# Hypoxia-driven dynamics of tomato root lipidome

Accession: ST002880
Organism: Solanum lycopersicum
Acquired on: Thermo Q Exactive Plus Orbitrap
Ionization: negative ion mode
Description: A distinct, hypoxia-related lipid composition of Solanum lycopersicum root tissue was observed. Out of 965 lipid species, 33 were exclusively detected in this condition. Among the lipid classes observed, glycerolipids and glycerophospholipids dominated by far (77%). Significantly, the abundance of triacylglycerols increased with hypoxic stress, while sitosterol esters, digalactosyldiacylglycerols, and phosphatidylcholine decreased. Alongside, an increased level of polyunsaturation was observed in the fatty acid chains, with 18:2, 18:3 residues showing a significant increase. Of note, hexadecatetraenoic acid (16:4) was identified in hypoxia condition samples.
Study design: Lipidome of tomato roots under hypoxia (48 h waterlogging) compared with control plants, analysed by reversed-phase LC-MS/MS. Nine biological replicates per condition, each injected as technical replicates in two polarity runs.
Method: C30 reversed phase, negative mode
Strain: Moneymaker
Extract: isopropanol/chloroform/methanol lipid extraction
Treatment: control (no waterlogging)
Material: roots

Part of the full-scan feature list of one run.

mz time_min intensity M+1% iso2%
407.1689 25.47 1.3e5 25 -
158.8921 25.47 7.0e4 - -
643.1789 25.50 1.1e5 52 18
197.9625 25.50 1.0e5 - -
271.0162 25.50 9.8e4 - -
627.5724 25.50 9.0e4 44 -
251.8853 25.50 7.4e4 - -
294.9503 25.50 7.2e4 - -
583.1361 25.50 6.3e4 35 -
117.9237 25.50 5.6e4 - -
343.8528 25.50 5.4e4 - -
194.8826 25.50 5.3e4 - -
248.9603 25.53 5.4e5 7 -
258.9009 25.53 1.3e5 - -
180.9724 25.53 1.2e5 - -
299.9192 25.53 1.0e5 - -
112.9976 25.53 8.9e4 - -
127.0387 25.53 8.8e4 - -
319.8728 25.53 7.0e4 - -
280.8984 25.53 5.5e4 - -
289.8664 25.53 5.3e4 - -
551.1989 25.55 3.0e5 34 -
597.1889 25.55 2.5e5 39 14
437.2058 25.55 2.1e5 26 -
885.6831 25.58 3.1e5 58 -
113.0230 25.58 3.0e5 - -
112.9802 25.58 2.4e5 - -
112.9443 25.58 1.8e5 - -
873.6825 25.61 9.8e4 50 -
134.8934 25.66 5.3e5 - -
589.5567 25.66 2.2e5 51 -
239.0595 25.66 2.2e5 - -
635.5624 25.66 1.6e5 46 -
313.0788 25.66 1.5e5 - -
165.0399 25.66 1.2e5 - -
223.0281 25.66 9.4e4 - -
722.4716 25.66 8.8e4 76 -
135.8936 25.69 6.8e4 - -
136.8904 25.72 1.7e5 - -
208.8482 25.74 1.4e5 - -
868.6798 25.74 9.5e4 - -
190.8551 25.74 5.2e4 - -
212.8491 25.77 2.7e5 - -
209.8493 25.77 2.1e5 - -
112.9452 25.77 2.0e5 - -
180.8587 25.77 1.0e5 - -
336.8558 25.77 7.3e4 - -
112.9805 25.80 2.2e5 - -
334.8549 25.80 6.8e4 - -
643.1790 25.82 8.8e4 62 -
127.0387 25.82 8.5e4 - -
112.9977 25.85 1.1e5 - -
319.8728 25.85 8.5e4 - -
193.0275 25.85 6.0e4 - -
197.9625 25.88 2.8e5 - -
899.6984 25.88 1.8e5 59 21
180.9723 25.88 1.6e5 - -
170.8323 25.88 1.5e5 - -
165.8364 25.88 1.1e5 - -
163.8393 25.88 1.1e5 - -
280.8984 25.88 9.5e4 - -
241.8564 25.88 9.5e4 - -
294.9504 25.88 9.1e4 - -
183.8971 25.88 8.9e4 - -
154.9727 25.88 8.8e4 - -
168.8353 25.88 8.1e4 - -
195.0244 25.88 8.1e4 - -
251.8853 25.88 7.6e4 - -
190.8587 25.88 7.5e4 - -
173.8682 25.88 6.7e4 - -
158.8921 25.88 6.7e4 - -
172.8294 25.88 5.9e4 - -
314.0972 25.88 5.7e4 - -
243.8535 25.88 5.4e4 - -
129.8780 25.88 5.4e4 - -
112.9461 25.91 1.3e5 - -
856.6802 25.93 8.7e4 - -
887.6985 25.96 4.0e5 66 -
239.0597 25.99 1.2e5 - -
313.0788 25.99 7.9e4 - -
112.9448 26.01 2.2e5 - -
271.0161 26.01 1.7e5 - -
113.0244 26.01 7.0e4 - -
551.1989 26.04 3.3e5 30 -
597.1889 26.04 2.3e5 40 -
437.2058 26.07 2.1e5 - -
333.8561 26.07 5.2e4 - -
127.0387 26.09 8.8e4 - -
112.9972 26.18 7.8e4 - -
177.8591 26.18 6.0e4 - -
882.6960 26.20 1.3e5 - -
196.8539 26.20 6.7e4 - -
112.9803 26.23 2.4e5 - -
206.8503 26.23 2.0e5 - -
210.8484 26.23 1.9e5 - -
214.8459 26.23 9.9e4 - -
656.6076 26.25 6.8e4 - -
913.7141 26.28 3.8e5 51 -
239.0596 26.28 1.1e5 - -
655.6039 26.28 9.4e4 - -
165.0400 26.28 7.9e4 - -
313.0788 26.28 6.6e4 - -
112.9460 26.31 1.7e5 - -
127.0387 26.31 9.2e4 - -
112.9717 26.31 5.2e4 - -
887.6990 26.33 1.3e5 - -
214.8510 26.36 1.2e5 - -
643.1787 26.36 8.2e4 49 -
112.9908 26.36 5.9e4 - -
438.2093 26.39 5.4e4 - -
597.1888 26.42 2.1e5 - -
180.9722 26.47 4.8e5 - -
154.9726 26.47 2.9e5 - -
195.0244 26.47 2.6e5 - -
261.9142 26.47 2.6e5 - -
241.8564 26.47 1.6e5 - -
183.8971 26.47 1.4e5 - -
264.9345 26.47 1.4e5 - -
251.8853 26.47 1.3e5 - -
319.8728 26.47 1.1e5 - -
260.9164 26.47 9.9e4 - -
246.8524 26.47 9.6e4 - -
397.8890 26.47 8.3e4 - -
329.9016 26.47 8.2e4 - -
175.8653 26.47 7.2e4 - -
139.9069 26.47 5.4e4 - -
163.8393 26.50 2.8e5 - -
170.8323 26.50 2.7e5 - -
165.8364 26.50 2.4e5 - -
168.8353 26.50 1.6e5 - -
173.8682 26.50 1.4e5 - -
172.8292 26.50 1.3e5 - -
243.8534 26.50 1.3e5 - -
280.8983 26.50 1.2e5 - -
129.8780 26.50 1.1e5 - -
190.8586 26.50 9.8e4 - -
320.0600 26.50 8.8e4 - -
293.0493 26.50 8.1e4 - -
167.8333 26.50 6.6e4 - -
131.8750 26.50 6.6e4 - -
192.8558 26.50 6.3e4 - -
340.8596 26.50 5.6e4 - -
190.8876 26.52 2.9e5 - -
239.0595 26.52 2.0e5 - -
313.0788 26.52 1.7e5 - -
165.0399 26.52 1.4e5 - -
223.0280 26.52 6.7e4 - -
913.7142 26.58 2.4e5 53 -
136.8905 26.60 1.1e5 - -
174.8601 26.60 8.6e4 - -
901.7147 26.60 8.3e4 - -
177.8591 26.60 7.4e4 - -
197.8073 26.60 7.4e4 - -
211.8502 26.63 1.1e5 - -
180.8586 26.63 1.0e5 - -
195.8102 26.63 7.1e4 - -
334.8549 26.63 5.4e4 - -
113.0229 26.66 2.8e5 - -
407.1689 26.66 1.6e5 - -
239.0595 26.74 1.9e5 - -
313.0788 26.74 1.2e5 - -
165.0399 26.74 8.6e4 - -
112.9976 26.74 7.4e4 - -
927.7301 26.77 2.3e5 63 20
669.6195 26.77 9.8e4 40 -
915.7303 26.85 2.3e5 62 -
643.1789 26.85 7.7e4 50 -
112.9459 26.90 1.8e5 - -
927.7296 26.98 1.4e5 69 -
112.9975 26.98 7.7e4 - -
221.8784 27.01 2.7e5 - -
165.8364 27.01 2.5e5 - -
243.8534 27.01 9.9e4 - -
144.0267 27.01 6.8e4 - -
220.8771 27.04 4.6e5 - -
180.9722 27.04 4.5e5 - -
216.8792 27.04 3.9e5 - -
154.9727 27.04 3.4e5 - -
224.8799 27.04 2.7e5 - -
163.8393 27.04 2.7e5 - -
170.8324 27.04 2.6e5 - -
218.8775 27.04 2.6e5 - -
195.0244 27.04 2.6e5 - -
188.8870 27.04 2.1e5 - -
264.9345 27.04 1.4e5 - -
189.8882 27.04 1.2e5 - -
314.0973 27.04 1.0e5 - -
320.0600 27.04 9.4e4 - -
173.8682 27.04 9.3e4 - -
167.8333 27.04 7.0e4 - -
129.8781 27.04 6.7e4 - -
175.8653 27.04 5.8e4 - -
131.8751 27.04 5.5e4 - -
170.9433 27.04 5.1e4 - -
239.0596 27.09 2.0e5 - -
313.0788 27.09 1.5e5 - -
165.0400 27.09 1.1e5 - -
683.6351 27.12 5.4e4 - -
915.7300 27.17 3.6e5 57 -
112.9443 27.20 1.5e5 - -
